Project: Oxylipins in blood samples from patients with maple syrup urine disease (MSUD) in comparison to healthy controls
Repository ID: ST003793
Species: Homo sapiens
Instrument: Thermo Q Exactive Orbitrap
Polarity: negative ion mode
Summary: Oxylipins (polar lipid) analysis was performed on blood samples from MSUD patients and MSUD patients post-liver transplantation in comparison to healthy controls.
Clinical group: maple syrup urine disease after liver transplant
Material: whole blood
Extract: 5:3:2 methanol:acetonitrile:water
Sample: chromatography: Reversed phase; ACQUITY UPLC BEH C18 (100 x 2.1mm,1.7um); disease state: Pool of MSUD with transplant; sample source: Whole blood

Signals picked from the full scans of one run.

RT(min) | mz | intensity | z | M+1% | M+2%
0.07 | 214.108 | 6.2e4 | - | - | -
0.07 | 231.089 | 5.7e4 | - | - | -
0.08 | 264.966 | 5.8e4 | - | - | -
0.10 | 328.904 | 5.5e4 | - | - | -
0.11 | 255.233 | 6.5e4 | - | - | -
0.14 | 239.140 | 7.0e4 | - | - | -
0.16 | 199.804 | 6.0e4 | - | - | -
0.18 | 237.124 | 6.1e4 | - | - | -
0.18 | 237.135 | 5.8e4 | - | - | -
0.18 | 264.965 | 5.6e4 | - | - | -
0.18 | 132.980 | 5.5e4 | - | - | -
0.19 | 577.914 | 5.6e4 | - | - | -
0.21 | 114.074 | 5.6e4 | - | - | -
0.21 | 227.140 | 5.8e4 | - | - | -
0.21 | 142.995 | 5.5e4 | - | - | -
0.23 | 240.135 | 6.0e4 | - | - | -
0.24 | 158.035 | 5.7e4 | - | - | -
0.24 | 214.108 | 5.6e4 | - | - | -
0.24 | 258.136 | 5.6e4 | - | - | -
0.24 | 224.140 | 5.5e4 | - | - | -
0.25 | 222.932 | 6.0e4 | - | - | -
0.25 | 124.058 | 6.6e4 | - | - | -
0.26 | 100.932 | 5.6e4 | - | - | -
0.27 | 287.952 | 5.7e4 | - | - | -
0.27 | 179.935 | 5.6e4 | - | - | -
0.28 | 198.113 | 6.1e4 | - | - | -
0.28 | 225.099 | 5.9e4 | - | - | -
0.29 | 127.058 | 5.9e4 | - | - | -
0.30 | 214.073 | 6.1e4 | - | - | -
0.30 | 248.961 | 5.8e4 | - | - | -
0.30 | 191.019 | 5.7e4 | - | - | -
0.30 | 328.904 | 5.5e4 | - | - | -
0.31 | 132.980 | 5.9e4 | - | - | -
0.33 | 114.935 | 5.8e4 | - | - | -
0.33 | 246.886 | 6.0e4 | - | - | -
0.35 | 104.952 | 6.4e4 | - | - | -
0.35 | 154.897 | 5.5e4 | - | - | -
0.36 | 239.115 | 7.0e4 | - | - | -
0.36 | 204.088 | 1.4e5 | - | - | -
0.36 | 245.104 | 1.1e5 | - | - | -
0.36 | 185.056 | 8.8e4 | - | - | -
0.36 | 132.019 | 7.9e4 | - | - | -
0.36 | 210.078 | 7.2e4 | - | - | -
0.36 | 136.014 | 6.4e4 | - | - | -
0.36 | 144.029 | 6.3e4 | - | - | -
0.36 | 118.931 | 5.8e4 | - | - | -
0.36 | 192.088 | 5.8e4 | - | - | -
0.36 | 144.922 | 5.6e4 | - | - | -
0.37 | 120.019 | 1.9e5 | - | - | -
0.37 | 139.061 | 9.7e4 | - | - | -
0.37 | 169.051 | 8.1e4 | - | - | -
0.37 | 231.099 | 6.9e4 | - | - | -
0.37 | 212.067 | 6.4e4 | - | - | -
0.37 | 225.099 | 6.3e4 | - | - | -
0.37 | 176.065 | 5.9e4 | - | - | -
0.37 | 171.067 | 4.0e5 | - | - | -
0.37 | 157.051 | 4.0e5 | - | - | -
0.37 | 164.065 | 1.3e5 | - | - | -
0.37 | 246.100 | 1.2e5 | - | - | -
0.37 | 158.035 | 1.2e5 | - | - | -
0.37 | 234.099 | 1.1e5 | - | - | -
0.37 | 244.084 | 9.6e4 | - | - | -
0.37 | 115.029 | 9.3e4 | - | - | -
0.37 | 242.105 | 9.1e4 | - | - | -
0.37 | 183.067 | 8.6e4 | - | - | -
0.37 | 225.089 | 8.1e4 | - | - | -
0.37 | 258.100 | 7.9e4 | - | - | -
0.37 | 275.115 | 7.2e4 | - | - | -
0.37 | 212.094 | 6.9e4 | - | - | -
0.37 | 188.093 | 6.2e4 | - | - | -
0.37 | 108.027 | 5.5e4 | - | - | -
0.38 | 221.068 | 1.0e5 | - | - | -
0.38 | 199.062 | 9.0e4 | - | - | -
0.38 | 243.100 | 8.6e4 | - | - | -
0.38 | 189.041 | 7.1e4 | - | - | -
0.38 | 123.066 | 7.0e4 | - | - | -
0.38 | 261.100 | 6.9e4 | - | - | -
0.38 | 216.918 | 6.7e4 | - | - | -
0.38 | 167.045 | 1.3e5 | - | - | -
0.38 | 139.014 | 7.1e4 | - | - | -
0.38 | 198.051 | 6.2e4 | - | - | -
0.38 | 101.034 | 6.1e4 | - | - | -
0.40 | 115.014 | 8.5e4 | - | - | -
0.40 | 118.941 | 8.3e4 | - | - | -
0.40 | 112.003 | 7.1e4 | - | - | -
0.40 | 287.952 | 5.6e4 | - | - | -
0.40 | 235.083 | 1.0e5 | - | - | -
0.41 | 133.051 | 4.8e5 | - | - | -
0.41 | 119.024 | 4.3e5 | - | - | -
0.41 | 160.051 | 4.2e5 | - | - | -
0.41 | 178.061 | 3.8e5 | - | - | -
0.41 | 187.062 | 3.7e5 | - | - | -
0.41 | 126.030 | 3.6e5 | - | - | -
0.41 | 141.029 | 3.4e5 | - | - | -
0.41 | 138.030 | 3.3e5 | - | - | -
0.41 | 191.057 | 3.3e5 | - | - | -
0.41 | 129.029 | 2.9e5 | - | - | -
0.41 | 202.073 | 2.9e5 | - | - | -
0.41 | 205.073 | 2.8e5 | - | - | -
0.41 | 201.078 | 2.5e5 | - | - | -
0.41 | 173.046 | 2.3e5 | - | - | -
0.41 | 186.078 | 2.3e5 | - | - | -
0.41 | 149.035 | 2.2e5 | - | - | -
0.41 | 137.046 | 2.2e5 | - | - | -
0.41 | 176.046 | 2.0e5 | - | - | -
0.41 | 172.062 | 1.8e5 | - | - | -
0.41 | 168.040 | 1.7e5 | - | - | -
0.41 | 153.030 | 1.6e5 | - | - | -
0.41 | 142.040 | 1.5e5 | - | - | -
0.41 | 217.073 | 1.5e5 | - | - | -
0.41 | 214.073 | 1.5e5 | - | - | -
0.41 | 184.072 | 1.5e5 | - | - | -
0.41 | 228.089 | 1.4e5 | - | - | -
0.41 | 232.084 | 1.4e5 | - | - | -
0.41 | 220.084 | 1.4e5 | - | - | -
0.41 | 203.057 | 1.3e5 | - | - | -
0.41 | 180.041 | 1.3e5 | - | - | -
0.41 | 209.067 | 1.3e5 | - | - | -
0.41 | 188.057 | 1.2e5 | - | - | -
0.41 | 156.056 | 1.2e5 | - | - | -
0.41 | 165.041 | 1.2e5 | - | - | -
0.41 | 147.030 | 1.2e5 | - | - | -
0.41 | 162.030 | 1.2e5 | - | - | -
0.41 | 218.068 | 1.1e5 | - | - | -
0.41 | 177.041 | 1.1e5 | - | - | -
0.41 | 184.062 | 9.2e4 | - | - | -
0.41 | 217.083 | 8.6e4 | - | - | -
0.41 | 159.040 | 8.4e4 | - | - | -
0.41 | 195.052 | 7.8e4 | - | - | -
0.41 | 200.057 | 7.7e4 | - | - | -
0.41 | 197.067 | 7.5e4 | - | - | -
0.41 | 226.073 | 7.3e4 | - | - | -
0.41 | 238.083 | 7.0e4 | - | - | -
0.41 | 240.089 | 6.8e4 | - | - | -
0.41 | 276.110 | 6.6e4 | - | - | -
0.41 | 155.990 | 6.5e4 | - | - | -
0.41 | 233.068 | 6.4e4 | - | - | -
0.41 | 171.040 | 6.4e4 | - | - | -
0.41 | 206.057 | 6.3e4 | - | - | -
0.41 | 259.095 | 6.2e4 | - | - | -
0.41 | 250.094 | 5.8e4 | - | - | -
0.41 | 248.079 | 5.5e4 | - | - | -
0.41 | 177.077 | 4.2e5 | - | - | -
0.41 | 123.019 | 3.6e5 | - | - | -
0.41 | 150.030 | 3.2e5 | - | - | -
0.41 | 146.035 | 3.0e5 | - | - | -
0.41 | 219.088 | 2.1e5 | - | - | -
0.41 | 182.056 | 1.9e5 | - | - | -
0.41 | 194.056 | 1.8e5 | - | - | -
0.41 | 196.072 | 1.7e5 | - | - | -
0.41 | 162.078 | 1.2e5 | - | - | -
0.41 | 226.083 | 9.2e4 | - | - | -
0.41 | 229.084 | 8.5e4 | - | - | -
0.41 | 158.045 | 8.4e4 | - | - | -
0.41 | 104.024 | 8.1e4 | - | - | -
0.41 | 159.030 | 7.6e4 | - | - | -
0.41 | 115.050 | 6.5e4 | - | - | -
0.41 | 253.094 | 6.3e4 | - | - | -
0.41 | 211.072 | 6.2e4 | - | - | -
0.42 | 190.073 | 1.6e5 | - | - | -
0.42 | 167.056 | 1.5e5 | - | - | -
0.42 | 135.019 | 1.5e5 | - | - | -
0.42 | 156.040 | 1.3e5 | - | - | -
0.42 | 133.059 | 9.9e4 | - | - | -
0.42 | 176.057 | 9.7e4 | - | - | -
0.42 | 104.042 | 9.1e4 | - | - | -
0.42 | 143.035 | 7.1e4 | - | - | -
0.42 | 156.890 | 6.0e4 | - | - | -
0.42 | 189.077 | 4.9e5 | - | - | -
0.42 | 155.045 | 3.3e5 | - | - | -
0.42 | 193.072 | 3.2e5 | - | - | -
0.42 | 216.089 | 2.4e5 | - | - | -
0.42 | 207.088 | 2.0e5 | - | - | -
0.42 | 190.061 | 1.6e5 | - | - | -
0.42 | 170.056 | 1.5e5 | - | - | -
0.42 | 208.072 | 1.5e5 | - | - | -
0.42 | 230.104 | 1.5e5 | - | - | -
0.42 | 198.078 | 1.4e5 | - | - | -
0.42 | 181.072 | 1.4e5 | - | - | -
0.42 | 223.083 | 1.2e5 | - | - | -
0.42 | 231.088 | 1.1e5 | - | - | -
0.42 | 274.131 | 1.0e5 | - | - | -
0.42 | 200.093 | 9.9e4 | - | - | -
0.42 | 123.038 | 9.9e4 | - | - | -
0.42 | 178.072 | 7.4e4 | - | - | -
0.42 | 230.068 | 7.2e4 | - | - | -
0.42 | 211.083 | 6.9e4 | - | - | -
0.42 | 286.131 | 6.8e4 | - | - | -
0.42 | 131.043 | 6.4e4 | - | - | -
0.42 | 128.045 | 6.1e4 | - | - | -
0.42 | 247.084 | 5.8e4 | - | - | -
0.42 | 165.049 | 5.5e4 | - | - | -
0.43 | 252.099 | 8.3e4 | - | - | -
0.43 | 255.100 | 8.1e4 | - | - | -
0.43 | 200.067 | 7.8e4 | - | - | -
0.43 | 234.088 | 7.3e4 | - | - | -
0.43 | 502.779 | 6.2e4 | - | - | -
0.43 | 279.110 | 6.1e4 | - | - | -
0.44 | 233.104 | 2.1e5 | - | - | -
0.44 | 206.068 | 8.7e4 | - | - | -
0.44 | 207.051 | 8.4e4 | - | - | -
0.44 | 248.115 | 7.8e4 | - | - | -
0.44 | 290.126 | 6.9e4 | - | - | -
0.44 | 241.084 | 6.8e4 | - | - | -
0.44 | 186.067 | 6.6e4 | - | - | -
0.44 | 117.029 | 6.0e4 | - | - | -
0.44 | 273.111 | 5.6e4 | - | - | -
0.44 | 237.099 | 2.0e5 | - | - | -
0.44 | 172.051 | 1.1e5 | - | - | -
0.44 | 173.056 | 9.9e4 | - | - | -
0.44 | 213.078 | 8.3e4 | - | - | -
0.44 | 278.126 | 5.8e4 | - | - | -
0.44 | 122.060 | 5.8e4 | - | - | -
0.44 | 154.025 | 5.5e4 | - | - | -
0.45 | 267.110 | 5.5e4 | - | - | -
0.46 | 216.918 | 6.0e4 | - | - | -
0.47 | 150.946 | 6.8e4 | - | - | -
0.47 | 219.125 | 7.8e4 | - | - | -
0.47 | 272.116 | 7.7e4 | - | - | -
0.47 | 149.082 | 5.9e4 | - | - | -
0.47 | 136.014 | 5.5e4 | - | - | -
0.48 | 156.915 | 6.1e4 | - | - | -
0.48 | 103.013 | 8.0e4 | - | - | -
0.49 | 262.131 | 7.5e4 | - | - | -
0.49 | 239.115 | 6.9e4 | - | - | -
0.49 | 118.050 | 5.9e4 | - | - | -
0.49 | 154.897 | 5.6e4 | - | - | -
0.49 | 151.039 | 6.8e4 | - | - | -
0.49 | 286.131 | 6.4e4 | - | - | -
0.49 | 252.135 | 5.8e4 | - | - | -
0.50 | 211.108 | 6.9e4 | - | - | -
0.50 | 202.108 | 6.9e4 | - | - | -
0.50 | 294.146 | 6.6e4 | - | - | -
0.50 | 243.125 | 6.3e4 | - | - | -
0.51 | 163.839 | 7.1e4 | - | - | -
0.52 | 294.954 | 1.6e5 | - | - | -
0.52 | 154.905 | 1.3e5 | - | - | -
0.52 | 156.998 | 5.1e5 | - | - | -
0.52 | 203.004 | 3.7e5 | - | - | -
0.52 | 166.932 | 2.4e5 | - | - | -
0.52 | 171.014 | 2.2e5 | - | - | -
0.52 | 142.982 | 1.6e5 | - | - | -
0.52 | 208.960 | 1.4e5 | - | - | -
0.52 | 201.984 | 1.2e5 | - | - | -
0.52 | 230.909 | 1.1e5 | - | - | -
0.52 | 183.113 | 1.0e5 | - | - | -
0.52 | 200.005 | 9.5e4 | - | - | -
0.53 | 136.939 | 4.8e5 | - | - | -
0.53 | 332.927 | 4.5e5 | - | - | -
0.53 | 306.910 | 2.9e5 | - | - | -
0.53 | 155.978 | 2.5e5 | - | - | -
0.53 | 376.910 | 1.7e5 | - | - | -
0.53 | 286.922 | 1.6e5 | - | - | -
0.53 | 421.888 | 1.6e5 | - | - | -
0.53 | 400.902 | 1.5e5 | - | - | -
0.53 | 256.964 | 1.4e5 | - | - | -
0.53 | 229.020 | 1.2e5 | - | - | -
0.53 | 275.906 | 1.1e5 | - | - | -
0.53 | 129.003 | 9.9e4 | - | - | -
0.53 | 188.988 | 9.9e4 | - | - | -
0.54 | 322.942 | 3.4e5 | 1 | 23 | 31
0.54 | 270.980 | 3.1e5 | - | - | -
0.54 | 210.940 | 2.9e5 | - | - | -
0.54 | 454.927 | 2.8e5 | - | - | -
0.54 | 426.932 | 2.8e5 | - | - | -
0.54 | 422.887 | 2.1e5 | - | - | -
0.54 | 278.925 | 1.7e5 | - | - | -
0.54 | 392.888 | 1.5e5 | - | - | -
0.54 | 210.949 | 1.5e5 | - | - | -
0.54 | 139.983 | 1.3e5 | - | - | -
0.54 | 252.901 | 1.2e5 | - | - | -
0.54 | 346.904 | 1.2e5 | - | - | -
0.54 | 208.952 | 1.2e5 | - | - | -
0.54 | 377.911 | 1.1e5 | - | - | -
0.54 | 616.899 | 1.1e5 | - | - | -
0.54 | 362.881 | 1.1e5 | - | - | -
0.54 | 157.097 | 8.1e4 | - | - | -
0.54 | 206.955 | 3.0e5 | - | - | -
0.54 | 320.936 | 2.9e5 | 1 | 31 | 64
0.54 | 384.960 | 1.5e5 | - | - | -
0.54 | 378.907 | 1.2e5 | - | - | -
0.54 | 243.036 | 7.2e4 | - | - | -
0.55 | 502.918 | 4.9e5 | 1 | 40 | -
0.55 | 307.907 | 4.4e5 | - | - | -
0.55 | 217.020 | 2.6e5 | - | - | -
0.55 | 260.942 | 2.4e5 | - | - | -
0.55 | 556.892 | 2.3e5 | - | - | -
0.55 | 390.934 | 2.1e5 | - | - | -
0.55 | 102.987 | 1.8e5 | - | - | -
0.55 | 336.914 | 1.8e5 | - | - | -
0.55 | 220.971 | 1.8e5 | - | - | -
0.55 | 316.985 | 1.8e5 | - | - | -
0.55 | 401.950 | 1.7e5 | - | - | -
0.55 | 303.947 | 1.5e5 | - | - | -
0.55 | 428.930 | 1.4e5 | - | - | -
0.55 | 254.899 | 1.3e5 | - | - | -
0.55 | 427.933 | 1.3e5 | - | - | -
0.55 | 269.960 | 1.1e5 | - | - | -
0.55 | 446.943 | 1.1e5 | - | - | -
0.55 | 364.901 | 1.0e5 | - | - | -
0.55 | 294.902 | 1.0e5 | - | - | -
0.55 | 334.924 | 9.1e4 | - | - | -
0.55 | 438.864 | 9.0e4 | - | - | -
0.55 | 234.125 | 8.0e4 | - | - | -
0.55 | 472.925 | 4.9e5 | - | - | -
0.55 | 165.935 | 2.5e5 | - | - | -
0.55 | 490.901 | 2.2e5 | - | - | -
0.55 | 232.998 | 2.2e5 | - | - | -
0.55 | 332.963 | 2.1e5 | - | - | -
0.55 | 417.928 | 2.0e5 | - | - | -
0.55 | 437.865 | 1.5e5 | - | - | -
0.55 | 284.995 | 1.5e5 | - | - | -
0.55 | 746.858 | 1.3e5 | - | - | -
0.55 | 436.867 | 1.3e5 | - | - | -
0.55 | 538.831 | 1.2e5 | - | - | -
0.55 | 217.961 | 1.1e5 | - | - | -
0.55 | 523.853 | 1.0e5 | - | - | -
0.55 | 286.975 | 9.5e4 | - | - | -
0.55 | 615.901 | 8.2e4 | - | - | -
0.55 | 222.968 | 8.1e4 | - | - | -
0.56 | 488.903 | 4.4e5 | - | - | -
0.56 | 358.945 | 3.9e5 | 1 | 39 | 48
0.56 | 408.874 | 3.2e5 | 1 | 32 | -
0.56 | 630.878 | 2.7e5 | 1 | 52 | 62
0.56 | 434.872 | 2.5e5 | - | - | -
0.56 | 308.907 | 2.3e5 | - | - | -
0.56 | 280.905 | 2.1e5 | - | - | -
0.56 | 392.896 | 1.7e5 | - | - | -
0.56 | 646.855 | 1.7e5 | - | - | -
0.56 | 520.892 | 1.6e5 | - | - | -
0.56 | 614.900 | 1.2e5 | - | - | -
0.56 | 216.969 | 1.1e5 | - | - | -
0.56 | 278.908 | 5.2e5 | - | - | -
0.56 | 501.921 | 5.0e5 | - | - | -
0.56 | 276.954 | 4.5e5 | - | - | -
0.56 | 178.948 | 3.9e5 | - | - | -
0.56 | 548.853 | 3.6e5 | - | - | -
0.56 | 118.965 | 3.4e5 | - | - | -
0.56 | 474.922 | 3.3e5 | 1 | 42 | -
0.56 | 473.926 | 3.1e5 | - | - | -
0.56 | 504.880 | 2.7e5 | - | - | -
0.56 | 489.904 | 2.4e5 | - | - | -
0.56 | 602.883 | 2.3e5 | 1 | 58 | 64
0.56 | 618.860 | 2.3e5 | 1 | 58 | 73
0.56 | 406.910 | 1.9e5 | - | - | -
0.56 | 286.957 | 1.6e5 | - | - | -
0.56 | 506.876 | 1.6e5 | - | - | -
0.56 | 296.890 | 1.6e5 | - | - | -
0.56 | 760.836 | 1.5e5 | - | - | -
0.56 | 522.853 | 1.5e5 | - | - | -
0.56 | 310.871 | 1.4e5 | - | - | -
0.56 | 297.878 | 1.3e5 | - | - | -
0.56 | 374.922 | 1.2e5 | - | - | -
0.56 | 346.979 | 1.2e5 | - | - | -
0.56 | 334.952 | 1.2e5 | - | - | -
0.56 | 400.938 | 1.2e5 | - | - | -
0.56 | 295.894 | 1.1e5 | - | - | -
0.56 | 173.030 | 1.1e5 | - | - | -
0.56 | 504.915 | 1.1e5 | - | - | -
0.56 | 247.962 | 1.0e5 | - | - | -
0.56 | 331.001 | 1.0e5 | - | - | -
0.57 | 292.930 | 2.8e5 | - | - | -
0.57 | 234.935 | 2.1e5 | - | - | -
0.57 | 266.925 | 1.8e5 | - | - | -
0.57 | 189.007 | 1.1e5 | - | - | -
0.57 | 245.063 | 4.9e5 | - | - | -
0.57 | 373.059 | 2.9e5 | - | - | -
0.57 | 455.928 | 1.5e5 | - | - | -
0.57 | 572.869 | 1.5e5 | - | - | -
0.57 | 456.925 | 1.5e5 | - | - | -
0.57 | 442.910 | 1.4e5 | - | - | -
0.57 | 104.024 | 8.3e4 | - | - | -
0.58 | 372.900 | 3.2e5 | - | - | -
0.58 | 222.037 | 2.9e5 | - | - | -
0.58 | 145.097 | 5.0e5 | - | - | -
0.58 | 524.847 | 4.2e5 | - | - | -
0.58 | 232.922 | 3.5e5 | - | - | -
0.58 | 476.921 | 2.2e5 | - | - | -
0.59 | 312.925 | 5.2e5 | - | - | -
0.59 | 258.918 | 4.2e5 | - | - | -
0.59 | 244.938 | 4.2e5 | - | - | -
0.59 | 213.085 | 3.9e5 | - | - | -
0.59 | 222.049 | 3.1e5 | - | - | -
0.59 | 199.069 | 2.9e5 | - | - | -
0.60 | 368.886 | 4.7e5 | - | - | -
0.60 | 384.861 | 4.3e5 | - | - | -
0.60 | 284.925 | 2.7e5 | - | - | -
0.60 | 370.884 | 2.4e5 | - | - | -
0.60 | 238.932 | 4.4e5 | - | - | -
0.60 | 120.954 | 3.9e5 | - | - | -
0.60 | 218.934 | 3.5e5 | - | - | -
0.60 | 300.899 | 3.0e5 | - | - | -
0.60 | 272.877 | 2.8e5 | - | - | -
0.60 | 256.903 | 2.7e5 | - | - | -
0.60 | 232.910 | 2.5e5 | - | - | -
0.60 | 270.992 | 2.3e5 | - | - | -
0.60 | 122.951 | 1.9e5 | - | - | -
0.60 | 356.839 | 1.9e5 | - | - | -
0.60 | 293.049 | 1.7e5 | - | - | -
0.60 | 203.056 | 1.4e5 | - | - | -
